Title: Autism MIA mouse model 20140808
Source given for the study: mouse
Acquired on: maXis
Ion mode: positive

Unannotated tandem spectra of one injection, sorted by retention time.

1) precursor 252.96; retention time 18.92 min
# m/z|相対強度
82.89|8
125.09|9
144.91|8
157.00|10
158.93|7
163.96|7
172.97|8
176.94|7
189.06|8
191.61|9
198.93|29
199.89|7
200.93|7
203.04|7
203.94|7
205.98|8
211.95|9
213.05|7
213.93|7
215.95|8
216.94|33
217.94|12
222.92|7
223.93|8
228.60|7
229.92|7
230.93|7
234.70|7
234.95|100
235.19|8
235.95|10
238.90|8
239.94|7
242.56|7
242.93|9
252.96|23

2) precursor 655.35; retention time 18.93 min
# m/z|相対強度
187.03|15
207.12|30
247.56|17
331.16|12
416.25|15
459.73|28
469.82|22
492.82|14
495.16|9
499.79|16
503.30|16
509.47|23
525.07|22
530.00|6
541.10|28
578.79|17
579.05|4
580.83|22
595.18|21
608.28|12
618.75|12
647.38|8
650.51|9
650.79|11
652.36|24
653.33|24
653.38|13
655.34|100
655.58|16

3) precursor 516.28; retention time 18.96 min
# m/z|相対強度
57.09|19
222.15|19
362.97|12
373.03|15
398.87|7
402.84|23
408.83|9
410.83|16
413.87|8
420.82|16
422.11|10
422.72|14
438.85|13
446.86|14
447.05|21
447.87|16
448.06|12
450.82|7
454.84|14
466.33|23
468.83|17
468.89|14
470.92|9
474.79|21
478.18|10
478.92|6
482.16|9
496.34|26
496.81|4
496.84|17
499.08|7
505.29|17
513.28|13
516.23|10
516.28|100
516.48|5

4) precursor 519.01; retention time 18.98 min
# m/z|相対強度
133.09|32
167.13|30
276.96|29
321.13|34
351.13|31
356.87|24
386.89|28
389.88|29
396.83|31
398.13|31
402.85|25
413.41|29
413.94|25
424.29|27
448.12|39
455.98|29
458.81|27
467.90|24
469.90|24
473.89|25
480.49|32
489.49|36
491.26|27
498.49|100
498.56|30
499.50|25
507.50|84
507.63|38
507.99|38
508.50|28
510.01|31
516.28|61
516.76|29
517.29|54
517.45|25
518.99|43

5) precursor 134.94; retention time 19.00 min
# m/z|相対強度
89.45|39
93.06|48
97.96|41
98.46|39
106.97|51
107.47|57
109.18|15
115.97|47
116.47|49
116.93|22
116.99|31
117.94|44
122.53|39
124.97|100
125.97|38
132.93|38
134.95|52
134.96|53
134.98|59
135.01|18

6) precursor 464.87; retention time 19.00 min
# m/z|相対強度
50.57|47
144.08|100
155.07|45
157.02|36
181.52|32
255.45|43
259.91|36
276.14|49
290.90|36
323.08|32
335.87|32
360.87|37
364.25|30
368.88|37
370.86|31
374.53|37
380.17|39
380.33|44
381.95|37
400.86|49
406.34|46
409.16|46
410.84|36
412.84|37
413.86|31
419.42|32
421.87|31
426.82|39
430.85|44
435.83|36
442.21|38
445.75|41
447.90|43
449.89|51
450.22|57
461.86|37

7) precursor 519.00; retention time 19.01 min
# m/z|相対強度
133.07|25
168.62|38
281.05|21
315.30|24
321.92|24
339.48|28
368.89|24
398.84|30
446.85|28
448.37|24
452.84|28
454.00|21
470.29|34
472.81|30
480.48|73
480.96|21
481.32|22
486.90|26
489.31|18
489.51|28
489.58|21
493.51|24
498.49|100
498.65|22
498.96|35
499.00|51
499.21|21
501.89|27
505.22|28
507.40|30
507.49|76
509.99|27
516.28|65
516.49|27
516.78|37
517.29|35

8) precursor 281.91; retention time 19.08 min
# m/z|相対強度
88.56|36
93.11|30
118.05|25
134.94|26
141.65|25
154.13|40
155.14|33
160.96|29
173.15|26
174.97|39
190.39|25
192.95|28
199.94|32
211.07|39
212.89|41
212.91|28
216.95|28
221.93|34
222.87|33
232.93|37
234.07|28
234.95|32
242.90|28
247.24|29
251.90|41
252.90|27
252.97|37
253.89|29
254.06|26
260.92|41
261.91|34
262.91|38
263.90|24
264.19|25
269.92|100
270.91|30

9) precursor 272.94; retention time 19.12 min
# m/z|相対強度
134.94|29
139.00|39
140.92|32
146.85|37
147.00|29
158.96|30
163.91|39
164.94|29
173.95|31
180.94|29
185.05|39
186.92|35
198.93|67
198.97|32
212.92|31
214.42|34
223.43|45
223.95|29
224.45|49
226.93|33
230.93|33
232.93|34
233.45|30
234.95|91
244.91|30
244.94|31
252.91|44
252.96|35
253.95|35
260.93|41
261.91|33
266.95|35
270.42|32
270.46|40
272.92|30
273.16|100

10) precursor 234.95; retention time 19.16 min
# m/z|相対強度
56.07|23
85.80|20
115.94|16
134.10|18
137.16|21
143.49|19
152.95|16
158.92|18
164.93|25
167.93|14
168.93|18
173.93|19
178.93|18
181.91|12
182.94|15
184.97|17
186.93|19
192.93|14
198.69|15
198.93|41
199.92|19
200.93|33
202.95|19
203.44|18
208.31|18
208.96|17
211.92|34
212.94|21
213.93|19
216.95|33
217.94|17
222.92|18
231.09|17
232.92|13
234.95|100
235.03|23

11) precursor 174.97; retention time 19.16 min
# m/z|相対強度
45.58|23
73.58|22
88.95|24
92.05|21
97.00|19
106.96|25
106.99|26
114.96|22
115.97|20
116.00|23
116.93|18
120.96|21
122.97|24
124.97|22
133.98|96
134.48|18
134.94|24
136.93|18
138.95|19
140.96|25
142.98|62
143.99|20
144.49|25
150.02|18
153.99|26
156.96|100
157.96|30
158.96|19
160.97|24
162.97|20
163.00|19
163.96|25
165.48|20
172.97|35
173.35|20
174.97|88

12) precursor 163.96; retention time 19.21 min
# m/z|相対強度
52.55|25
81.33|29
88.95|28
97.96|28
101.03|23
109.10|22
113.98|29
115.97|97
116.97|21
120.36|22
121.97|23
124.00|25
124.97|57
125.98|25
128.05|29
131.03|22
131.05|29
132.52|24
132.55|30
133.74|25
133.98|100
134.48|31
134.98|26
135.48|22
136.94|25
139.56|38
140.56|31
142.98|25
143.00|24
143.02|32
143.99|25
148.56|23
148.58|27
160.08|24
162.01|25
163.97|21

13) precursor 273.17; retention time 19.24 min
# m/z|相対強度
90.80|27
101.04|29
142.10|28
176.94|27
176.96|30
178.00|27
182.98|26
194.91|46
198.93|50
206.89|29
210.15|22
211.01|24
212.94|25
216.94|55
222.95|26
223.93|25
224.03|27
227.94|23
228.10|27
229.26|23
230.93|45
231.93|24
234.95|100
238.01|22
242.92|35
243.92|25
244.93|25
251.10|30
251.41|22
251.91|28
252.96|41
257.98|35
258.94|28
269.91|24
271.16|23
273.16|37

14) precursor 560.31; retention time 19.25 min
# m/z|相対強度
332.89|42
340.83|38
357.50|62
368.48|59
370.90|42
414.86|53
423.98|40
427.78|44
430.25|51
439.81|58
440.49|74
455.79|53
466.81|63
475.78|68
476.81|40
477.80|51
479.34|33
487.31|51
493.49|68
495.84|47
498.79|51
506.28|74
510.82|53
511.77|63
516.02|69
517.27|47
520.79|47
522.91|42
527.77|54
531.79|56
540.81|32
549.33|57
558.28|46
558.66|37
558.78|44
560.30|100

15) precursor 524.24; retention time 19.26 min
# m/z|相対強度
133.09|48
163.02|35
338.36|38
341.90|37
395.48|37
396.30|40
401.96|49
410.78|38
436.35|47
446.81|34
451.47|37
455.46|42
456.30|33
458.29|44
476.82|42
480.49|77
487.44|51
487.98|44
489.55|37
490.43|35
496.85|34
498.49|74
498.55|35
498.59|33
498.99|36
500.50|33
502.26|37
505.81|40
507.50|100
508.00|59
508.57|44
510.49|36
512.12|39
520.02|37
521.30|51
524.30|49

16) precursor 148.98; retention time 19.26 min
# m/z|相対強度
53.31|42
61.89|32
63.13|6
88.46|29
88.98|32
102.21|39
105.95|31
106.06|15
109.05|52
123.97|32
124.06|37
124.97|41
127.99|50
130.01|100
130.21|27
130.28|19
131.01|29
131.32|7
133.96|25
135.97|20
137.06|53
137.56|30
137.91|5
137.99|40
142.99|56
143.00|30
143.99|40
148.97|27

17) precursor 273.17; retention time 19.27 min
# m/z|相対強度
47.68|21
108.95|17
157.06|18
158.93|20
172.92|15
186.41|16
186.92|20
191.91|19
193.16|16
193.99|17
198.93|32
206.90|24
208.96|20
209.08|18
210.10|16
214.92|35
216.93|30
218.97|16
219.04|21
224.91|23
226.46|20
229.41|21
230.54|19
230.94|17
233.08|16
234.95|100
243.41|23
243.93|16
245.90|21
250.93|17
252.96|35
254.97|16
266.95|16
269.92|18
270.91|19
273.17|46

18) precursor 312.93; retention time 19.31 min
# m/z|相対強度
117.01|52
149.08|30
197.92|49
208.91|39
222.93|41
230.90|32
231.06|32
239.91|31
247.89|33
252.90|35
258.90|49
259.20|32
259.90|50
260.92|31
261.91|41
263.92|49
268.91|34
271.23|36
273.89|51
276.91|100
277.00|31
277.90|51
278.91|37
284.41|34
290.60|35
291.90|33
293.91|40
294.92|96
295.91|32
295.95|34
296.91|96
299.90|70
301.39|33
311.16|31
311.40|33
312.94|65

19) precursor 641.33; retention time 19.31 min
# m/z|相対強度
120.08|27
244.90|25
309.05|17
342.88|15
350.41|17
350.89|19
410.83|20
434.28|23
439.15|13
447.08|18
447.86|22
456.12|5
464.87|18
465.87|13
466.87|20
482.87|7
527.82|25
528.40|32
529.16|6
532.79|30
543.83|19
544.21|21
563.25|25
575.23|29
587.80|7
599.92|16
617.77|38
620.27|21
636.77|5
638.38|24
639.54|17
641.22|8
641.34|100
641.44|29

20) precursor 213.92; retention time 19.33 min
# m/z|相対強度
54.04|44
97.60|55
97.96|61
106.96|77
107.47|52
107.96|50
109.06|45
111.86|51
124.97|43
125.97|48
133.98|100
134.47|50
134.76|43
134.97|52
138.96|50
142.99|87
144.00|38
152.95|49
155.46|47
156.96|59
159.97|48
162.99|43
163.96|55
164.47|51
164.99|42
165.27|52
167.02|50
170.97|39
171.55|43
172.97|53
180.95|46
186.96|43
190.13|47
193.95|44
200.95|47
203.06|49

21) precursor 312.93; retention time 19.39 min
# m/z|相対強度
107.55|26
165.13|32
170.89|25
191.76|33
226.48|24
228.89|25
230.93|24
233.94|29
250.94|23
256.88|25
258.90|40
258.93|31
260.92|33
267.17|25
268.41|33
269.92|53
270.87|27
272.92|24
273.22|29
276.54|24
276.91|30
277.50|23
277.90|27
278.90|28
288.73|25
293.89|24
294.92|100
295.04|24
295.91|55
296.91|33
297.58|24
299.39|26
299.81|25
299.89|26
301.62|26
312.93|73

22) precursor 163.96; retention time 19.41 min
# m/z|相対強度
97.96|24
98.00|32
98.98|24
106.96|26
107.46|33
114.96|22
115.97|25
116.02|30
116.20|14
124.98|35
125.47|26
125.99|22
126.92|33
131.06|29
132.97|26
133.98|100
134.48|47
134.94|14
134.98|33
135.57|27
136.95|26
137.06|34
140.06|57
141.01|25
142.99|27
145.95|21
147.03|21
148.56|49
149.49|26
151.07|24
152.92|22
154.08|17
154.96|35
155.08|27
158.96|19
163.97|22

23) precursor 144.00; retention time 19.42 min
# m/z|相対強度
48.51|9
61.42|13
62.43|9
63.29|16
66.00|14
95.99|5
97.96|15
99.55|16
103.96|15
105.96|14
107.18|13
107.47|17
113.51|18
115.67|20
115.96|16
117.06|3
117.56|12
120.02|5
120.99|17
121.97|37
122.02|11
122.56|15
124.97|17
125.09|13
125.14|11
125.48|17
131.00|11
131.96|16
133.98|100
134.16|4
134.32|11
134.47|22
137.66|17
138.95|10

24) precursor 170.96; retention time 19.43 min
# m/z|相対強度
52.98|32
64.15|21
85.37|26
85.47|28
88.77|26
88.98|24
89.49|37
97.99|29
99.08|29
113.94|29
116.93|55
116.97|26
117.01|35
124.97|52
125.03|27
125.58|26
128.99|27
130.01|43
130.52|32
133.98|100
134.48|37
134.94|49
135.97|30
136.94|32
140.57|30
142.99|29
147.46|30
150.05|29
151.09|30
152.95|30
154.99|23
155.11|21
161.96|40
162.02|21
163.97|23
170.96|29

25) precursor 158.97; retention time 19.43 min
# m/z|相対強度
67.39|20
96.98|24
97.96|27
98.00|33
101.95|22
106.99|28
107.96|25
115.97|38
116.98|28
124.97|35
125.97|34
126.02|19
126.47|25
126.55|29
128.05|35
128.96|18
133.98|100
134.06|22
134.29|18
134.94|26
134.97|60
135.96|24
136.50|26
136.54|40
139.56|18
141.96|27
142.98|58
143.01|22
143.99|30
144.97|27
147.04|28
147.55|33
148.04|31
150.50|27
152.06|30
155.98|26

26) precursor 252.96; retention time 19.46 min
# m/z|相対強度
53.13|9
66.13|13
84.80|9
140.12|9
149.91|9
151.98|10
155.96|12
157.13|11
160.80|13
172.97|10
181.17|10
196.95|9
198.93|49
200.54|11
208.93|10
212.92|9
213.07|9
216.41|13
216.94|31
218.94|9
220.93|9
221.92|11
225.06|9
229.44|10
229.91|9
230.93|20
230.95|11
230.99|9
231.94|15
234.95|100
236.89|10
236.94|18
239.93|10
240.92|9
252.96|28
253.31|9

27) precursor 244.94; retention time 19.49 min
# m/z|相対強度
58.63|26
68.02|35
106.98|28
137.06|30
158.04|45
162.93|23
167.04|100
171.46|29
176.93|19
177.06|14
184.82|22
190.92|35
192.04|27
192.94|34
198.92|20
199.91|34
201.14|31
204.94|28
213.91|35
216.94|20
217.07|25
217.11|30
219.93|26
220.95|42
221.44|27
221.96|33
226.92|19
227.06|29
230.93|25
231.93|33
232.96|25
233.07|26
239.94|31
243.01|20
243.16|24
244.97|26

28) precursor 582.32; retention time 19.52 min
# m/z|相対強度
133.09|11
151.07|20
195.12|13
243.11|8
243.16|16
412.88|10
436.78|11
446.42|16
454.84|9
464.91|14
468.98|8
470.59|12
475.60|8
490.18|9
493.21|11
513.36|18
518.79|12
524.32|9
539.29|12
540.26|17
551.14|8
562.01|13
564.80|7
565.96|11
566.82|9
567.29|17
568.09|10
568.77|14
571.32|9
572.52|17
572.85|8
573.33|12
575.51|13
582.26|14
582.32|100
582.40|12

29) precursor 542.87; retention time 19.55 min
# m/z|相対強度
133.09|28
166.10|27
168.98|21
277.98|27
282.49|37
292.48|33
312.47|30
329.48|30
342.87|28
395.48|29
430.87|26
433.95|26
440.22|25
446.87|31
464.88|38
471.76|25
480.48|51
489.51|60
497.45|24
497.80|26
498.49|100
498.99|50
501.51|29
502.08|32
507.50|80
507.79|23
508.00|24
508.01|29
508.49|27
509.50|23
510.00|40
510.52|30
512.28|25
513.99|33
517.01|22
543.25|43

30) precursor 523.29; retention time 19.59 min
# m/z|相対強度
95.01|21
102.07|27
146.05|26
231.35|27
246.35|19
265.68|27
274.85|25
339.48|28
339.55|25
374.38|24
394.86|23
415.11|20
436.87|23
442.47|43
446.53|29
454.32|25
458.31|21
463.20|28
469.71|26
472.30|24
474.30|20
474.80|26
480.48|26
489.48|43
498.49|94
498.99|23
499.65|24
502.71|20
507.49|100
508.00|36
510.00|40
519.00|26
521.27|22
523.25|26
523.29|21
523.32|27

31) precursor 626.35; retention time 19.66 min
# m/z|相対強度
45.35|15
300.90|13
331.20|37
423.83|18
432.89|21
444.83|16
484.84|23
507.99|5
531.14|11
532.95|16
542.80|15
545.43|8
549.24|24
560.75|15
571.27|19
575.20|15
589.93|14
599.73|28
606.14|8
606.56|26
607.73|19
623.88|22
626.22|21
626.29|8
626.35|100
626.51|15
626.66|7

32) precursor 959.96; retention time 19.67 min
# m/z|相対強度
62.62|15
250.69|5
363.02|18
498.89|21
777.15|24
782.67|20
784.63|11
802.69|23
804.87|7
810.12|27
824.14|12
837.60|18
848.79|20
852.63|19
902.03|23
907.04|19
948.38|5
951.74|9
957.75|16
957.98|11
959.97|100
960.08|21

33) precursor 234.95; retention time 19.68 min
# m/z|相対強度
75.96|35
112.92|27
122.46|22
132.90|26
150.97|27
151.13|21
157.91|21
160.15|24
162.91|34
165.90|30
165.98|23
178.07|22
178.91|25
180.92|36
182.00|29
183.98|24
190.31|21
191.95|30
195.02|35
197.45|22
198.92|22
199.54|30
199.92|23
209.45|24
209.95|36
214.44|30
214.47|32
214.91|27
216.94|40
221.91|30
224.41|24
231.42|29
232.92|29
233.19|46
233.23|47
234.95|100

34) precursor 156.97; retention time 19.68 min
# m/z|相対強度
61.01|20
94.43|13
104.96|22
106.99|17
109.00|13
111.01|25
116.98|27
124.98|75
125.48|29
125.97|21
127.47|22
128.94|19
129.46|15
131.99|23
132.06|27
133.98|100
134.24|9
134.97|23
135.95|16
136.97|21
137.01|25
137.19|7
138.95|9
138.97|14
139.16|26
141.05|14
142.02|16
142.98|53
143.49|22
143.98|24
144.58|20
145.12|10
148.94|19
152.95|33
154.91|21
156.97|28

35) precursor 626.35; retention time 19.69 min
# m/z|相対強度
262.99|31
265.51|38
314.87|16
326.21|32
334.16|23
390.84|41
429.81|25
463.81|30
466.81|27
472.84|18
488.46|31
500.79|24
505.79|32
511.29|26
528.30|22
530.44|39
530.83|33
533.79|19
535.88|28
536.78|19
560.19|18
562.75|22
565.81|26
575.72|31
584.75|25
588.78|19
605.12|17
615.73|17
615.84|25
621.35|16
623.34|18
623.86|27
624.31|18
624.37|30
626.35|100
626.63|22

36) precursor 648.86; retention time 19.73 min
# m/z|相対強度
153.09|28
205.19|24
249.12|18
249.52|6
313.28|22
389.86|27
410.83|20
446.52|22
451.83|34
481.32|15
483.84|18
528.77|24
532.84|17
536.79|26
544.79|24
551.45|29
563.77|24
592.11|24
592.78|21
602.26|20
607.12|21
607.20|24
608.79|11
620.78|17
626.15|11
626.89|30
645.84|17
646.42|18
647.10|17
648.59|25
648.86|100
648.94|17

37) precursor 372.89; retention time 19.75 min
# m/z|相対強度
131.06|44
133.09|35
175.22|37
199.13|48
203.01|28
221.00|36
236.33|44
262.93|31
273.91|44
275.20|45
277.70|30
283.36|33
290.91|38
298.88|45
305.39|45
306.86|29
313.24|31
314.92|50
318.87|52
322.97|34
323.48|40
329.92|32
335.38|36
336.88|58
336.91|28
339.87|29
344.14|37
352.53|57
354.89|100
355.88|67
357.87|36
359.47|33
363.95|34
365.21|31
371.14|30
372.89|64

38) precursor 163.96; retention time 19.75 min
# m/z|相対強度
88.97|33
90.22|23
101.03|23
106.96|49
111.07|17
112.55|26
112.99|23
115.97|23
116.93|19
116.98|18
117.98|18
119.16|26
121.55|30
122.51|22
124.97|52
125.47|14
127.01|26
131.96|24
133.98|43
134.94|24
134.98|23
135.00|11
136.64|14
138.99|27
139.56|24
140.06|28
142.99|100
144.04|9
145.95|44
147.81|15
148.57|69
149.57|26
152.85|21
156.95|15
156.97|21
163.96|52

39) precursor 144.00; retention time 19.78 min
# m/z|相対強度
59.40|4
97.96|19
98.45|44
98.53|8
103.96|32
106.96|32
110.54|32
115.97|48
121.33|27
121.97|25
123.97|25
124.73|23
124.97|84
125.00|12
125.09|23
125.23|9
125.48|30
131.96|30
131.99|30
133.91|28
133.98|100
134.00|30
134.78|7
134.94|35
135.52|8
136.14|18
136.35|13
137.39|17
138.96|29
143.99|32

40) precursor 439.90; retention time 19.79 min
# m/z|相対強度
186.11|22
188.10|19
232.12|21
270.74|18
280.87|23
292.87|22
300.90|20
323.85|26
334.90|18
338.04|21
343.42|29
347.23|25
347.38|22
352.91|19
364.84|20
368.88|24
369.33|23
369.87|22
369.93|20
378.87|20
386.02|18
386.89|19
391.38|23
394.82|20
396.88|25
397.43|25
412.52|18
415.92|25
422.98|19
426.58|27
437.22|21
437.88|22
437.94|34
438.24|20
439.90|64
440.24|100
